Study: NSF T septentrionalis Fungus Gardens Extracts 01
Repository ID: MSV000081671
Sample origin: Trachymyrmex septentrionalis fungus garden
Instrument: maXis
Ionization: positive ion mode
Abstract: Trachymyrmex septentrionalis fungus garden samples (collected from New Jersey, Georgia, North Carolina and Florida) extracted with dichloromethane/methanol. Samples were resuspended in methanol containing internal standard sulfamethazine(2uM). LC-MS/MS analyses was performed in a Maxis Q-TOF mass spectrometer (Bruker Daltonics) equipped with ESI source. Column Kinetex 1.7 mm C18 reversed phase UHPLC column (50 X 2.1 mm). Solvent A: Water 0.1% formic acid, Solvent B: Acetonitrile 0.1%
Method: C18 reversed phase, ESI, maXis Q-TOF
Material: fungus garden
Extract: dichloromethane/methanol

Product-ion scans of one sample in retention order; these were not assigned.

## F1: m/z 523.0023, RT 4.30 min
m/e & I(rel) \\
262.1233 & 64.2 \\
303.1389 & 73.0 \\
305.1580 & 70.1 \\
359.0610 & 62.3 \\
391.2065 & 61.3 \\
393.2076 & 62.3 \\
437.2422 & 100.0 \\
481.2590 & 69.6 \\
511.2810 & 88.7 \\
513.7706 & 68.1 \\

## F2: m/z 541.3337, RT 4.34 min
m/e & I(rel) \\
177.1193 & 100.0 \\
182.0625 & 52.8 \\
283.1736 & 55.7 \\
284.1459 & 52.3 \\
299.0593 & 57.9 \\
393.2129 & 93.6 \\
437.2323 & 78.7 \\
479.2540 & 53.6 \\
525.2819 & 63.9 \\
539.2847 & 73.6 \\

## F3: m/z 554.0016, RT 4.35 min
m/e & I(rel) \\
175.0887 & 37.1 \\
177.1134 & 76.4 \\
178.1118 & 30.1 \\
188.1040 & 100.0 \\
215.1498 & 33.5 \\
221.1378 & 42.8 \\
279.0400 & 42.8 \\
467.2849 & 43.6 \\
481.2738 & 36.4 \\
551.2795 & 37.9 \\

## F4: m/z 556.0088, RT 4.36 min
m/e & I(rel) \\
175.1027 & 56.6 \\
177.1154 & 100.0 \\
199.1208 & 52.5 \\
225.0888 & 61.2 \\
325.1273 & 63.2 \\
370.0062 & 56.2 \\
394.2147 & 77.7 \\
464.2545 & 55.8 \\
479.2535 & 54.1 \\
540.6344 & 85.5 \\

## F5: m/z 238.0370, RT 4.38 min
m/e & I(rel) \\
166.2168 & 4.5 \\
167.9988 & 100.0 \\
168.9994 & 30.3 \\
169.9903 & 24.6 \\
170.9737 & 4.2 \\
184.8352 & 8.4 \\
185.1331 & 9.3 \\
219.0970 & 8.9 \\
224.1425 & 9.8 \\
238.0361 & 9.8 \\

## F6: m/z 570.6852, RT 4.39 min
m/e & I(rel) \\
177.1109 & 61.6 \\
216.0448 & 62.1 \\
221.1458 & 75.5 \\
265.1667 & 100.0 \\
331.1776 & 73.7 \\
349.1886 & 58.6 \\
369.1622 & 95.2 \\
393.2171 & 62.9 \\
437.2405 & 66.8 \\
481.2662 & 61.2 \\

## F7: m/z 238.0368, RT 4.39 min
m/e & I(rel) \\
167.9957 & 100.0 \\
168.0433 & 3.7 \\
168.0657 & 8.2 \\
168.9966 & 11.2 \\
169.0597 & 6.0 \\
169.9884 & 10.9 \\
186.0530 & 4.2 \\
206.1051 & 6.3 \\
236.1390 & 7.5 \\
238.0375 & 26.8 \\

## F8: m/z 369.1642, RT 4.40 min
m/e & I(rel) \\
214.0750 & 10.1 \\
218.1551 & 50.9 \\
225.0870 & 7.6 \\
242.0696 & 18.1 \\
252.0522 & 24.2 \\
270.0606 & 100.0 \\
271.0619 & 23.2 \\
277.0994 & 9.8 \\
288.0706 & 17.7 \\
289.0757 & 8.5 \\

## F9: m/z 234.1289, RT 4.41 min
m/e & I(rel) \\
187.0416 & 11.8 \\
188.0751 & 8.6 \\
207.0667 & 8.7 \\
214.9784 & 8.0 \\
216.0728 & 6.7 \\
217.0938 & 12.5 \\
218.0988 & 46.9 \\
219.1041 & 37.8 \\
220.1124 & 9.2 \\
234.1293 & 100.0 \\

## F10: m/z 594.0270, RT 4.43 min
m/e & I(rel) \\
177.1160 & 56.2 \\
194.0628 & 15.6 \\
221.1412 & 45.0 \\
243.1611 & 13.8 \\
249.1208 & 14.8 \\
265.1709 & 19.9 \\
287.0547 & 100.0 \\
292.9755 & 18.1 \\
343.1458 & 14.5 \\
551.3087 & 14.2 \\

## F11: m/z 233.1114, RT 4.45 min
m/e & I(rel) \\
173.0810 & 2.8 \\
194.9273 & 2.3 \\
206.1633 & 2.6 \\
214.0628 & 2.7 \\
218.1043 & 4.4 \\
219.1075 & 11.7 \\
233.1114 & 100.0 \\

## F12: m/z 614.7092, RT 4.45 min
m/e & I(rel) \\
177.1024 & 47.3 \\
188.1026 & 67.8 \\
221.1358 & 100.0 \\
283.2157 & 60.3 \\
468.0192 & 48.7 \\
481.2622 & 91.9 \\
509.1655 & 62.5 \\
515.8136 & 50.5 \\
569.3121 & 52.7 \\
611.3157 & 75.4 \\

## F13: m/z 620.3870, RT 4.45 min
m/e & I(rel) \\
177.1164 & 65.6 \\
188.1000 & 65.6 \\
217.1045 & 85.4 \\
222.0150 & 64.4 \\
389.1914 & 99.4 \\
393.2156 & 100.0 \\
484.1902 & 64.4 \\
525.2932 & 66.3 \\
593.7653 & 65.0 \\
617.8539 & 77.1 \\

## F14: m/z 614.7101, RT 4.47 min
m/e & I(rel) \\
263.1436 & 73.8 \\
268.1481 & 76.5 \\
272.1172 & 94.6 \\
329.0768 & 68.5 \\
393.2100 & 68.5 \\
402.0207 & 73.1 \\
481.2599 & 100.0 \\
525.2942 & 77.8 \\
578.5644 & 80.5 \\
579.8106 & 79.2 \\

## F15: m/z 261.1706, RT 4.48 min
m/e & I(rel) \\
181.9762 & 100.0 \\
182.9826 & 17.9 \\
195.9568 & 16.6 \\
207.9616 & 18.7 \\
221.9083 & 14.6 \\
221.9321 & 26.1 \\
239.9446 & 27.0 \\
247.1398 & 14.7 \\
253.9004 & 15.7 \\
257.9607 & 20.9 \\

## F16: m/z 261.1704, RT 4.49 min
m/e & I(rel) \\
181.9735 & 100.0 \\
183.9718 & 10.0 \\
207.0921 & 11.7 \\
213.0895 & 19.8 \\
239.9259 & 9.5 \\
239.9566 & 13.6 \\
240.9507 & 11.8 \\
249.9225 & 10.4 \\
257.9378 & 20.0 \\
259.1513 & 15.1 \\

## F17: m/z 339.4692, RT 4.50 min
m/e & I(rel) \\
181.9734 & 100.0 \\
182.9836 & 12.8 \\
183.9686 & 11.9 \\
221.9390 & 18.7 \\
226.9658 & 11.1 \\
254.0144 & 11.5 \\
257.9584 & 25.0 \\
275.9682 & 33.9 \\
287.9731 & 17.5 \\
323.9405 & 12.1 \\

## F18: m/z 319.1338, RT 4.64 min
m/e & I(rel) \\
178.0836 & 10.5 \\
179.0848 & 31.5 \\
180.0925 & 9.0 \\
181.0662 & 23.3 \\
181.1163 & 8.3 \\
182.0726 & 49.8 \\
183.0784 & 12.6 \\
195.0813 & 8.0 \\
197.0974 & 100.0 \\
198.1003 & 25.5 \\

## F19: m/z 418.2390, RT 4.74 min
m/e & I(rel) \\
185.0942 & 3.5 \\
195.0851 & 3.0 \\
206.1548 & 34.6 \\
207.1562 & 3.2 \\
213.0930 & 100.0 \\
214.0945 & 19.4 \\
312.1949 & 3.7 \\
418.2379 & 6.8 \\

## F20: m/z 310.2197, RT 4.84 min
m/e & I(rel) \\
182.1561 & 13.2 \\
189.1283 & 15.4 \\
202.0786 & 15.4 \\
209.1667 & 24.4 \\
210.1223 & 16.8 \\
210.1506 & 27.1 \\
211.1152 & 100.0 \\
212.1153 & 14.8 \\
228.1076 & 47.6 \\
276.9106 & 12.5 \\

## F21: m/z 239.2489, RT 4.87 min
m/e & I(rel) \\
167.9935 & 10.3 \\
189.0746 & 5.6 \\
195.1363 & 2.5 \\
221.1288 & 1.5 \\
226.0763 & 4.3 \\
228.1110 & 4.0 \\
229.0377 & 3.9 \\
239.2498 & 100.0 \\

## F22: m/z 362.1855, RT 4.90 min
m/e & I(rel) \\
185.0142 & 73.2 \\
203.0227 & 85.9 \\
221.0369 & 78.4 \\
248.1178 & 17.8 \\
257.1271 & 48.0 \\
267.0906 & 44.9 \\
285.0988 & 100.0 \\
303.1109 & 30.1 \\
331.0695 & 19.8 \\
351.1450 & 24.7 \\

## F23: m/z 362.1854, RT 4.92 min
m/e & I(rel) \\
185.0122 & 17.9 \\
203.0231 & 42.0 \\
221.0320 & 100.0 \\
248.1156 & 25.0 \\
257.1249 & 14.3 \\
267.0897 & 23.3 \\
285.0997 & 38.6 \\
287.0963 & 14.9 \\
303.1102 & 30.6 \\
351.1449 & 17.1 \\

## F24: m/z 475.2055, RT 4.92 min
m/e & I(rel) \\
225.0907 & 100.0 \\
226.0927 & 16.5 \\
251.1256 & 91.4 \\
252.0461 & 12.8 \\
270.0576 & 76.2 \\
271.0653 & 15.9 \\
272.0547 & 17.6 \\
282.0619 & 25.6 \\
358.0879 & 14.0 \\
376.1028 & 38.8 \\

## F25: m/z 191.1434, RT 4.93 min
m/e & I(rel) \\
175.1127 & 33.3 \\
182.8891 & 2.9 \\
191.1445 & 100.0 \\

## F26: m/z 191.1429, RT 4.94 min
m/e & I(rel) \\
175.1128 & 12.0 \\
176.1148 & 7.9 \\
191.1447 & 100.0 \\

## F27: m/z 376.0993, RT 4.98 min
m/e & I(rel) \\
182.0715 & 17.2 \\
197.0984 & 29.1 \\
225.0906 & 64.4 \\
226.0871 & 18.3 \\
235.0889 & 15.1 \\
244.1119 & 100.0 \\
270.0592 & 59.3 \\
285.1058 & 30.6 \\
357.2347 & 15.4 \\
360.1726 & 44.1 \\

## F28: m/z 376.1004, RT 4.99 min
m/e & I(rel) \\
179.0869 & 25.1 \\
197.0985 & 15.7 \\
225.0957 & 35.3 \\
237.0916 & 30.6 \\
244.1133 & 100.0 \\
245.1151 & 33.2 \\
252.0464 & 37.1 \\
270.0604 & 45.8 \\
285.1058 & 19.0 \\
360.1769 & 23.4 \\

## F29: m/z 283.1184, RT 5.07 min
m/e & I(rel) \\
179.0718 & 11.9 \\
181.9793 & 10.5 \\
195.1155 & 11.9 \\
203.0220 & 9.9 \\
203.0525 & 14.7 \\
206.9777 & 10.4 \\
224.1267 & 11.2 \\
225.1958 & 100.0 \\
236.0781 & 14.3 \\
249.1003 & 9.9 \\

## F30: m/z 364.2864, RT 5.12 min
m/e & I(rel) \\
177.1596 & 14.6 \\
205.1346 & 20.6 \\
218.1550 & 34.3 \\
219.1534 & 15.9 \\
250.1698 & 14.8 \\
262.8042 & 15.7 \\
272.0441 & 21.6 \\
282.2057 & 100.0 \\
300.2344 & 49.7 \\
364.2825 & 18.0 \\

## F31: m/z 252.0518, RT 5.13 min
m/e & I(rel) \\
167.9946 & 100.0 \\
168.9977 & 9.8 \\
169.9923 & 16.3 \\
193.1223 & 5.0 \\
194.0108 & 3.8 \\
200.0545 & 4.0 \\
229.0400 & 4.0 \\
252.0503 & 16.7 \\

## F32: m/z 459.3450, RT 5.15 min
m/e & I(rel) \\
183.1208 & 52.0 \\
204.1387 & 37.3 \\
210.1441 & 39.2 \\
250.1705 & 100.0 \\
286.2415 & 46.1 \\
289.2207 & 37.6 \\
303.2117 & 42.5 \\
353.1587 & 35.3 \\
377.2729 & 39.6 \\
424.3243 & 46.1 \\

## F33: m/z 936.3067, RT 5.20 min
m/e & I(rel) \\
252.1271 & 21.3 \\
416.0993 & 37.6 \\
455.2563 & 20.7 \\
464.1341 & 23.9 \\
539.1569 & 100.0 \\
540.1559 & 35.2 \\
582.1479 & 22.2 \\
753.3212 & 23.2 \\
766.3741 & 21.3 \\
791.2347 & 20.9 \\

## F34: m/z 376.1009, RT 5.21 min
m/e & I(rel) \\
178.0750 & 13.4 \\
179.0821 & 22.4 \\
180.1674 & 11.2 \\
181.0681 & 19.3 \\
182.0762 & 13.5 \\
189.0591 & 14.9 \\
197.0958 & 100.0 \\
225.0922 & 20.3 \\
244.1098 & 20.6 \\
244.1289 & 17.0 \\

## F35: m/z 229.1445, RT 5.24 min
m/e & I(rel) \\
199.0438 & 100.0 \\
200.0575 & 79.9 \\
201.0534 & 50.4 \\
208.1243 & 65.6 \\
213.1337 & 67.2 \\
216.0933 & 90.0 \\

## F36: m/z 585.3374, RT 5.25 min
m/e & I(rel) \\
202.1057 & 39.7 \\
216.1250 & 100.0 \\
217.1275 & 24.3 \\
324.2171 & 29.9 \\
332.1620 & 15.2 \\
371.2163 & 77.0 \\
379.0251 & 17.5 \\
383.2058 & 28.0 \\
447.0378 & 15.0 \\
585.3370 & 33.2 \\

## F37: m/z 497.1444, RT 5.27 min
m/e & I(rel) \\
193.1597 & 55.7 \\
206.1941 & 55.7 \\
251.1618 & 70.3 \\
257.0755 & 69.7 \\
268.1219 & 100.0 \\
277.0247 & 68.5 \\
312.0783 & 56.3 \\
314.0143 & 94.5 \\
413.2783 & 58.1 \\
463.3482 & 57.0 \\

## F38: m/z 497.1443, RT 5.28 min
m/e & I(rel) \\
188.1034 & 63.4 \\
189.1268 & 71.0 \\
214.1295 & 55.2 \\
297.0839 & 51.4 \\
321.0720 & 63.4 \\
355.3125 & 61.8 \\
386.1010 & 56.8 \\
439.2849 & 100.0 \\
440.2776 & 63.9 \\
495.1680 & 50.8 \\

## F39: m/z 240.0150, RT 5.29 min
m/e & I(rel) \\
179.9935 & 100.0 \\
180.9965 & 14.8 \\
181.9914 & 5.3 \\
207.9901 & 18.8 \\
208.9985 & 3.9 \\

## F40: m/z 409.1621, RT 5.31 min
m/e & I(rel) \\
188.0459 & 5.2 \\
192.0689 & 5.4 \\
194.0985 & 5.2 \\
218.0851 & 5.6 \\
253.0829 & 5.4 \\
343.0063 & 8.0 \\
361.0228 & 19.5 \\
379.0316 & 12.2 \\
393.3062 & 6.3 \\
409.1643 & 100.0 \\

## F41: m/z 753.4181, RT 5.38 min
m/e & I(rel) \\
365.2246 & 3.5 \\
367.2456 & 11.2 \\
409.1620 & 100.0 \\
410.1651 & 29.4 \\
411.1677 & 3.3 \\

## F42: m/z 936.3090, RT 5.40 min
m/e & I(rel) \\
211.0685 & 19.0 \\
255.0584 & 13.3 \\
273.0773 & 14.1 \\
299.0562 & 100.0 \\
301.0522 & 14.0 \\
409.1591 & 36.5 \\
413.0663 & 12.5 \\
459.1898 & 13.1 \\
539.1501 & 73.1 \\
540.1573 & 27.2 \\

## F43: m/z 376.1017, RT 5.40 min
m/e & I(rel) \\
179.0845 & 18.0 \\
197.1009 & 20.0 \\
208.0850 & 14.8 \\
214.0104 & 13.8 \\
225.0910 & 52.6 \\
244.1144 & 100.0 \\
255.2064 & 13.5 \\
307.0952 & 12.3 \\
307.1341 & 14.3 \\
360.1717 & 41.1 \\

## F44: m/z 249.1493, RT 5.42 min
m/e & I(rel) \\
166.9842 & 11.7 \\
167.9941 & 100.0 \\
168.0327 & 8.2 \\
192.9684 & 8.7 \\
198.9686 & 21.9 \\
199.9627 & 10.9 \\
218.1335 & 7.7 \\
222.9402 & 12.2 \\
229.1047 & 10.6 \\
231.0939 & 12.6 \\

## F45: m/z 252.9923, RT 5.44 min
m/e & I(rel) \\
165.9809 & 12.4 \\
166.9882 & 30.8 \\
167.9942 & 100.0 \\
169.9922 & 16.5 \\
170.9918 & 9.7 \\
194.0118 & 10.2 \\
198.9589 & 40.6 \\
199.9651 & 57.2 \\
200.9628 & 18.8 \\
201.9612 & 8.6 \\

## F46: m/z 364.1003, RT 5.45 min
m/e & I(rel) \\
185.0943 & 6.2 \\
195.0799 & 16.9 \\
197.0618 & 3.2 \\
198.0695 & 4.1 \\
213.0906 & 100.0 \\
214.0926 & 11.2 \\

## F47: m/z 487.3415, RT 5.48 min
m/e & I(rel) \\
177.1601 & 20.0 \\
207.1785 & 13.6 \\
213.0860 & 14.4 \\
229.0771 & 14.1 \\
235.1736 & 21.7 \\
280.1664 & 15.0 \\
335.2348 & 18.5 \\
433.2702 & 14.7 \\
441.3355 & 36.3 \\
487.3381 & 100.0 \\

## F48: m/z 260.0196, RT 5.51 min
m/e & I(rel) \\
165.9772 & 9.6 \\
165.9943 & 6.8 \\
166.0181 & 9.6 \\
166.9851 & 40.6 \\
167.0117 & 5.4 \\
192.1090 & 4.6 \\
206.9492 & 4.7 \\
228.0390 & 5.4 \\
234.0952 & 4.6 \\
260.0202 & 100.0 \\

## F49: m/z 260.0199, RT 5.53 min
m/e & I(rel) \\
165.9780 & 10.2 \\
166.9840 & 31.5 \\
167.9857 & 9.6 \\
179.0254 & 3.4 \\
199.0412 & 10.2 \\
200.1412 & 3.9 \\
208.0645 & 3.9 \\
218.0968 & 4.2 \\
227.0431 & 18.5 \\
260.0200 & 100.0 \\

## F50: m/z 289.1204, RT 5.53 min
m/e & I(rel) \\
172.1211 & 52.3 \\
178.1197 & 58.9 \\
179.1138 & 70.8 \\
188.0102 & 76.8 \\
193.1444 & 59.6 \\
197.0379 & 57.6 \\
199.1513 & 73.5 \\
208.1665 & 100.0 \\
233.0145 & 68.2 \\
249.1677 & 62.9 \\

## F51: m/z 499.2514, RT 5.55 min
m/e & I(rel) \\
253.1075 & 3.1 \\
281.0873 & 3.9 \\
367.1833 & 3.0 \\
497.2712 & 100.0 \\
499.2486 & 42.6 \\

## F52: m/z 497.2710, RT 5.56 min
m/e & I(rel) \\
203.0628 & 1.0 \\
251.1229 & 1.1 \\
254.0996 & 1.0 \\
351.2086 & 1.6 \\
365.1383 & 0.7 \\
369.2295 & 1.4 \\
370.2161 & 0.9 \\
397.1803 & 1.7 \\
495.2850 & 1.3 \\
497.2707 & 100.0 \\

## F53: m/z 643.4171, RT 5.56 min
m/e & I(rel) \\
309.2029 & 7.7 \\
333.2018 & 100.0 \\
334.2061 & 16.6 \\
335.2122 & 13.7 \\
337.2382 & 10.4 \\
338.1086 & 10.8 \\
367.2447 & 7.0 \\
409.1500 & 8.3 \\
434.1260 & 7.1 \\
535.2001 & 6.7 \\

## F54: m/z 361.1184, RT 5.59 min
m/e & I(rel) \\
226.0970 & 9.6 \\
229.0634 & 14.9 \\
244.0603 & 7.0 \\
257.0553 & 90.5 \\
258.0556 & 22.9 \\
270.0638 & 100.0 \\
271.0663 & 32.0 \\
277.0673 & 8.9 \\
332.0880 & 8.9 \\
359.2156 & 15.7 \\

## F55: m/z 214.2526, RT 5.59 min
m/e & I(rel) \\
117.8589 & 5.2 \\
181.9737 & 74.9 \\
182.9786 & 12.9 \\
207.1175 & 14.4 \\
214.2552 & 100.0 \\

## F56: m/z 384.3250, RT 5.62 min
m/e & I(rel) \\
171.1350 & 19.3 \\
215.1443 & 28.1 \\
237.0269 & 14.5 \\
240.2643 & 16.3 \\
257.1899 & 45.4 \\
271.1404 & 15.0 \\
279.1912 & 15.4 \\
315.2387 & 17.5 \\
351.1314 & 25.0 \\
384.3225 & 100.0 \\

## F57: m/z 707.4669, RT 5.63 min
m/e & I(rel) \\
265.1426 & 3.8 \\
299.1149 & 5.2 \\
357.2035 & 4.4 \\
365.2289 & 100.0 \\
366.2296 & 23.1 \\
367.2429 & 13.0 \\
373.2256 & 3.4 \\
396.1454 & 4.1 \\
478.1707 & 3.3 \\

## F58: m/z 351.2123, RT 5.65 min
m/e & I(rel) \\
176.0705 & 17.7 \\
223.1211 & 17.5 \\
227.1805 & 20.3 \\
229.1908 & 17.5 \\
243.2100 & 19.7 \\
254.2035 & 27.4 \\
268.0807 & 18.8 \\
270.1823 & 37.9 \\
271.2073 & 100.0 \\
272.2090 & 25.2 \\

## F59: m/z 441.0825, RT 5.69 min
m/e & I(rel) \\
301.1798 & 21.8 \\
325.0025 & 38.3 \\
331.0085 & 27.6 \\
339.6806 & 23.5 \\
343.0103 & 51.1 \\
349.0162 & 30.3 \\
361.0214 & 99.9 \\
379.0300 & 100.0 \\
439.2711 & 19.5 \\
439.3780 & 19.5 \\

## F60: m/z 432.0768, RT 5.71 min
m/e & I(rel) \\
252.1179 & 21.1 \\
324.9987 & 53.1 \\
334.1975 & 24.0 \\
335.2009 & 23.9 \\
343.0143 & 41.9 \\
349.0837 & 24.0 \\
361.0217 & 68.6 \\
362.0231 & 47.1 \\
379.0318 & 100.0 \\
397.3087 & 19.1 \\

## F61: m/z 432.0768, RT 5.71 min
m/e & I(rel) \\
234.1151 & 38.7 \\
235.1199 & 35.9 \\
260.1224 & 52.4 \\
325.0003 & 88.9 \\
334.1983 & 98.4 \\
335.2069 & 30.1 \\
343.0111 & 60.6 \\
361.0271 & 88.8 \\
366.2252 & 67.7 \\
379.0311 & 100.0 \\

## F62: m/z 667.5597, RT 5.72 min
m/e & I(rel) \\
333.1956 & 25.6 \\
333.2892 & 38.4 \\
351.1915 & 33.5 \\
351.2971 & 100.0 \\
352.2900 & 74.0 \\
369.3118 & 73.2 \\
409.1774 & 32.7 \\
451.2018 & 26.6 \\
476.2370 & 26.4 \\
489.0645 & 25.6 \\

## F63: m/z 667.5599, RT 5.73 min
m/e & I(rel) \\
333.2002 & 79.3 \\
333.2913 & 46.9 \\
334.2064 & 40.0 \\
335.2145 & 21.5 \\
351.3028 & 74.8 \\
352.2831 & 100.0 \\
369.3102 & 56.7 \\
395.6716 & 21.2 \\
409.1765 & 82.6 \\
667.5598 & 21.9 \\

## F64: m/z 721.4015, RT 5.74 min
m/e & I(rel) \\
331.1257 & 4.7 \\
333.2031 & 100.0 \\
334.2077 & 27.5 \\
334.2744 & 4.3 \\
335.2192 & 61.4 \\
336.2213 & 7.3 \\
337.2048 & 3.8 \\
387.1933 & 8.0 \\
409.1727 & 61.4 \\
410.1792 & 7.2 \\

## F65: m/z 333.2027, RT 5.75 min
m/e & I(rel) \\
193.1863 & 12.3 \\
204.1379 & 17.2 \\
210.0105 & 9.2 \\
219.1596 & 58.1 \\
220.1663 & 78.0 \\
221.0585 & 11.3 \\
251.1763 & 8.9 \\
252.1954 & 100.0 \\
253.1988 & 13.0 \\
254.1965 & 18.5 \\

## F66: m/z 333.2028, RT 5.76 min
m/e & I(rel) \\
219.1582 & 33.7 \\
220.1690 & 16.3 \\
221.1725 & 9.8 \\
250.1054 & 9.9 \\
252.1960 & 100.0 \\
253.1952 & 17.1 \\
254.1886 & 22.3 \\
261.1928 & 9.3 \\
287.2310 & 10.5 \\
302.2478 & 22.1 \\

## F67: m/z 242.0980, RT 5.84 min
m/e & I(rel) \\
179.9843 & 100.0 \\
204.0869 & 75.2 \\
208.9851 & 71.1 \\
209.1939 & 81.4 \\
217.0623 & 49.5 \\
221.0233 & 73.2 \\
230.1096 & 68.0 \\
233.1512 & 80.4 \\

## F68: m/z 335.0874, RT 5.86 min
m/e & I(rel) \\
181.0347 & 29.9 \\
195.0477 & 33.7 \\
196.0560 & 100.0 \\
198.0035 & 28.5 \\
213.0019 & 36.2 \\
233.0641 & 34.1 \\
234.0575 & 52.9 \\
241.0330 & 59.8 \\
248.0727 & 33.2 \\
266.0258 & 33.4 \\

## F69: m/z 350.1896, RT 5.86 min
m/e & I(rel) \\
195.0489 & 13.8 \\
196.0595 & 17.1 \\
234.0584 & 6.9 \\
244.1085 & 10.0 \\
246.1272 & 6.3 \\
248.0783 & 5.9 \\
249.0772 & 11.0 \\
254.0698 & 8.3 \\
272.1416 & 9.5 \\
350.1880 & 100.0 \\

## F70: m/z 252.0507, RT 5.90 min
m/e & I(rel) \\
166.9863 & 14.4 \\
167.9944 & 100.0 \\
168.9963 & 41.4 \\
169.9915 & 31.6 \\
177.1017 & 12.9 \\
192.0837 & 11.1 \\
205.0009 & 11.4 \\
215.0824 & 35.5 \\
218.0733 & 10.8 \\
252.0516 & 32.7 \\

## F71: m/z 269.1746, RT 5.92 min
m/e & I(rel) \\
183.0821 & 18.2 \\
194.1553 & 18.6 \\
196.1365 & 25.7 \\
198.1399 & 17.0 \\
205.1020 & 31.1 \\
207.1181 & 17.4 \\
212.1541 & 21.6 \\
215.0830 & 100.0 \\
216.0901 & 29.7 \\
222.1317 & 18.2 \\

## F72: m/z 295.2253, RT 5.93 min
m/e & I(rel) \\
169.9763 & 17.4 \\
177.0950 & 9.1 \\
186.0898 & 11.5 \\
197.9677 & 24.0 \\
211.1495 & 9.2 \\
213.1656 & 9.7 \\
214.9933 & 100.0 \\
215.9778 & 42.9 \\
224.0335 & 9.1 \\
272.0328 & 9.1 \\

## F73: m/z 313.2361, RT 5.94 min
m/e & I(rel) \\
185.1302 & 17.7 \\
191.1793 & 17.0 \\
211.0740 & 100.0 \\
215.0804 & 22.4 \\
225.0817 & 18.2 \\
226.0998 & 24.7 \\
231.2078 & 19.0 \\
256.0614 & 16.7 \\
277.2097 & 21.7 \\
297.0799 & 34.5 \\

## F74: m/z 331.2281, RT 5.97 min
m/e & I(rel) \\
161.0779 & 15.9 \\
211.0732 & 16.2 \\
211.1155 & 19.7 \\
225.1315 & 27.1 \\
233.1918 & 69.8 \\
242.1549 & 18.0 \\
255.2129 & 21.6 \\
285.2202 & 22.3 \\
313.2204 & 100.0 \\
329.2079 & 25.2 \\

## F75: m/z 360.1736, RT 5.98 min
m/e & I(rel) \\
230.0965 & 18.5 \\
244.1132 & 100.0 \\
276.1812 & 31.2 \\
278.1863 & 17.5 \\
279.1898 & 19.2 \\
285.2195 & 14.5 \\
313.2239 & 17.0 \\
358.2507 & 16.2 \\
358.2831 & 19.6 \\
360.1730 & 44.8 \\

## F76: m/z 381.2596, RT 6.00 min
m/e & I(rel) \\
229.1012 & 33.9 \\
231.0823 & 81.1 \\
231.1160 & 35.3 \\
269.1985 & 30.6 \\
287.1978 & 42.7 \\
300.1941 & 27.1 \\
321.1722 & 26.6 \\
347.1526 & 44.8 \\
365.1633 & 67.6 \\
381.2549 & 100.0 \\

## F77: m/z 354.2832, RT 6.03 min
m/e & I(rel) \\
181.1204 & 19.9 \\
189.1695 & 25.5 \\
209.1402 & 19.3 \\
245.2269 & 92.3 \\
246.2328 & 35.5 \\
255.2165 & 26.3 \\
273.2164 & 100.0 \\
274.2319 & 28.9 \\
291.2322 & 27.1 \\
319.2284 & 23.1 \\

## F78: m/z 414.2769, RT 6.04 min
m/e & I(rel) \\
179.0854 & 3.5 \\
181.1004 & 3.4 \\
209.1323 & 4.0 \\
237.1272 & 100.0 \\
238.1295 & 20.7 \\
315.1715 & 56.3 \\
316.1737 & 7.9 \\
317.1794 & 3.8 \\

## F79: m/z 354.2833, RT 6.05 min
m/e & I(rel) \\
167.9913 & 20.7 \\
212.1639 & 19.2 \\
232.1141 & 16.4 \\
245.2261 & 100.0 \\
246.2287 & 34.3 \\
255.2061 & 21.4 \\
273.2205 & 81.8 \\
291.2296 & 17.2 \\
301.2184 & 25.1 \\
319.1513 & 15.8 \\

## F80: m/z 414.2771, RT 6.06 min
m/e & I(rel) \\
209.1322 & 7.6 \\
237.1260 & 100.0 \\
238.1308 & 13.1 \\
315.1736 & 40.1 \\
316.1753 & 8.2 \\

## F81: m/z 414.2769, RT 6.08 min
m/e & I(rel) \\
209.1302 & 5.9 \\
235.1097 & 3.2 \\
237.1262 & 100.0 \\
238.1299 & 17.3 \\
315.1722 & 56.2 \\
316.1751 & 14.4 \\
317.1772 & 3.2 \\

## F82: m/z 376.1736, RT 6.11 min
m/e & I(rel) \\
179.1375 & 49.5 \\
197.0967 & 67.6 \\
205.1019 & 79.1 \\
225.0853 & 56.9 \\
272.0169 & 100.0 \\
281.1917 & 77.8 \\
303.1927 & 56.9 \\
339.0009 & 52.8 \\
339.2117 & 49.5 \\
374.2241 & 65.7 \\

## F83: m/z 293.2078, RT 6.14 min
m/e & I(rel) \\
169.9935 & 12.1 \\
178.0861 & 14.9 \\
185.1281 & 11.1 \\
211.1552 & 16.1 \\
212.1251 & 12.7 \\
231.1813 & 13.0 \\
238.1641 & 13.4 \\
265.1475 & 12.1 \\
267.8940 & 15.5 \\
293.2106 & 100.0 \\

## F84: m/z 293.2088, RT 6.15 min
m/e & I(rel) \\
167.9899 & 11.0 \\
193.1658 & 10.6 \\
210.0544 & 20.0 \\
223.1200 & 12.0 \\
230.1977 & 11.7 \\
239.1554 & 13.8 \\
242.1056 & 14.4 \\
246.1827 & 12.3 \\
260.1428 & 10.3 \\
293.2087 & 100.0 \\

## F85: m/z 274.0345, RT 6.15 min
m/e & I(rel) \\
167.9925 & 100.0 \\
168.9917 & 14.5 \\
169.9898 & 31.8 \\
170.9960 & 15.9 \\
171.1148 & 13.5 \\
197.1254 & 12.9 \\
199.1056 & 36.6 \\
219.1713 & 15.5 \\
227.1801 & 12.1 \\
247.1207 & 24.6 \\

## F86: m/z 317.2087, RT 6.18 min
m/e & I(rel) \\
172.1207 & 22.4 \\
183.1139 & 39.6 \\
197.1313 & 34.3 \\
211.1494 & 29.2 \\
253.1929 & 100.0 \\
254.1969 & 39.3 \\
255.2082 & 31.3 \\
271.1982 & 39.9 \\
275.1746 & 22.1 \\
317.2128 & 93.7 \\

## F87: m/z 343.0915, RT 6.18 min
m/e & I(rel) \\
215.9893 & 5.0 \\
234.0012 & 5.8 \\
241.0880 & 3.4 \\
261.0129 & 100.0 \\
262.0161 & 26.2 \\
263.0105 & 11.0 \\

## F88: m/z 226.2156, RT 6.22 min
m/e & I(rel) \\
173.0970 & 11.1 \\
181.0876 & 12.5 \\
195.1151 & 7.4 \\
195.9102 & 8.8 \\
223.9491 & 13.5 \\
226.2138 & 100.0 \\

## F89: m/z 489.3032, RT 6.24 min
m/e & I(rel) \\
175.0693 & 35.6 \\
175.1143 & 28.1 \\
175.1476 & 26.4 \\
193.1614 & 73.4 \\
203.0711 & 27.2 \\
211.1313 & 100.0 \\
229.1481 & 41.5 \\
235.1697 & 32.1 \\
265.1768 & 24.6 \\
451.3213 & 35.0 \\

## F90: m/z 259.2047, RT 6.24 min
m/e & I(rel) \\
184.0998 & 35.7 \\
199.1728 & 30.6 \\
202.0595 & 31.6 \\
214.1255 & 30.2 \\
217.0900 & 100.0 \\
230.0972 & 53.6 \\
231.1018 & 48.1 \\
232.1120 & 61.5 \\
242.0919 & 30.6 \\
257.2721 & 32.3 \\

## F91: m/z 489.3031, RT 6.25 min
m/e & I(rel) \\
211.1323 & 100.0 \\
221.0770 & 23.7 \\
229.1414 & 56.5 \\
235.1698 & 25.5 \\
236.1711 & 31.6 \\
261.1642 & 42.7 \\
406.9944 & 23.9 \\
451.3328 & 28.4 \\
486.3290 & 47.9 \\
487.3312 & 42.9 \\

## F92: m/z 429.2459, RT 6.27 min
m/e & I(rel) \\
199.1144 & 23.6 \\
253.1936 & 24.0 \\
269.1896 & 26.5 \\
331.1320 & 33.2 \\
351.1296 & 36.8 \\
405.1619 & 100.0 \\
406.1593 & 22.9 \\
423.1734 & 56.7 \\
424.1712 & 43.3 \\
427.1667 & 23.3 \\

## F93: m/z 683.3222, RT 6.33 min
m/e & I(rel) \\
313.1156 & 9.0 \\
314.1234 & 5.0 \\
357.1455 & 3.7 \\
365.2281 & 9.7 \\
366.2324 & 4.6 \\
369.1926 & 4.1 \\
391.1625 & 4.6 \\
405.1628 & 5.2 \\
665.3065 & 6.0 \\
683.3214 & 100.0 \\

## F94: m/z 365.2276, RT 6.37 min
m/e & I(rel) \\
197.1357 & 26.2 \\
205.1233 & 23.2 \\
210.1329 & 16.5 \\
215.0852 & 19.4 \\
225.1640 & 26.0 \\
243.1331 & 27.1 \\
253.1936 & 100.0 \\
254.1946 & 42.4 \\
271.1978 & 20.4 \\
283.2192 & 18.6 \\

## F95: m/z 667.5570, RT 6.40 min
m/e & I(rel) \\
333.2891 & 17.6 \\
347.2151 & 23.6 \\
351.2976 & 100.0 \\
352.2818 & 54.0 \\
369.3081 & 56.1 \\
370.3130 & 15.8 \\
371.2183 & 60.0 \\
664.3847 & 26.5 \\
665.3794 & 28.1 \\
667.5648 & 28.2 \\

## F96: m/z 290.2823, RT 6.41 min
m/e & I(rel) \\
173.1378 & 8.8 \\
183.1322 & 11.8 \\
189.0876 & 11.2 \\
189.1609 & 7.9 \\
191.1434 & 11.0 \\
196.0903 & 8.8 \\
198.2190 & 88.6 \\
199.2255 & 15.1 \\
217.0992 & 10.9 \\
290.2792 & 100.0 \\

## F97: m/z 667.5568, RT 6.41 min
m/e & I(rel) \\
333.2899 & 25.8 \\
351.2979 & 100.0 \\
352.2883 & 48.3 \\
353.2824 & 11.1 \\
369.3083 & 57.1 \\
370.3087 & 13.6 \\
371.2176 & 36.1 \\
664.3779 & 15.8 \\
665.3873 & 16.4 \\
667.5558 & 27.2 \\

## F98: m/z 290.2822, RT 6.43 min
m/e & I(rel) \\
176.0931 & 7.5 \\
187.1383 & 8.8 \\
198.2210 & 97.5 \\
210.1338 & 8.3 \\
212.1513 & 8.8 \\
219.1691 & 8.8 \\
225.1277 & 7.4 \\
225.1637 & 7.9 \\
261.0985 & 7.4 \\
290.2805 & 100.0 \\

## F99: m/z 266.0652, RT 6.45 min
m/e & I(rel) \\
166.9810 & 8.3 \\
167.9922 & 71.1 \\
169.9888 & 17.4 \\
177.0589 & 6.4 \\
179.9920 & 15.7 \\
184.9762 & 5.8 \\
214.0677 & 35.1 \\
229.0982 & 7.3 \\
248.0554 & 23.7 \\
266.0642 & 100.0 \\

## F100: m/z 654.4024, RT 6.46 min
m/e & I(rel) \\
217.1530 & 43.5 \\
236.1981 & 37.9 \\
264.1939 & 56.3 \\
313.2717 & 100.0 \\
333.2144 & 36.6 \\
351.2231 & 79.0 \\
371.2138 & 36.3 \\
420.2468 & 58.4 \\
438.2583 & 54.2 \\
439.2624 & 35.5 \\
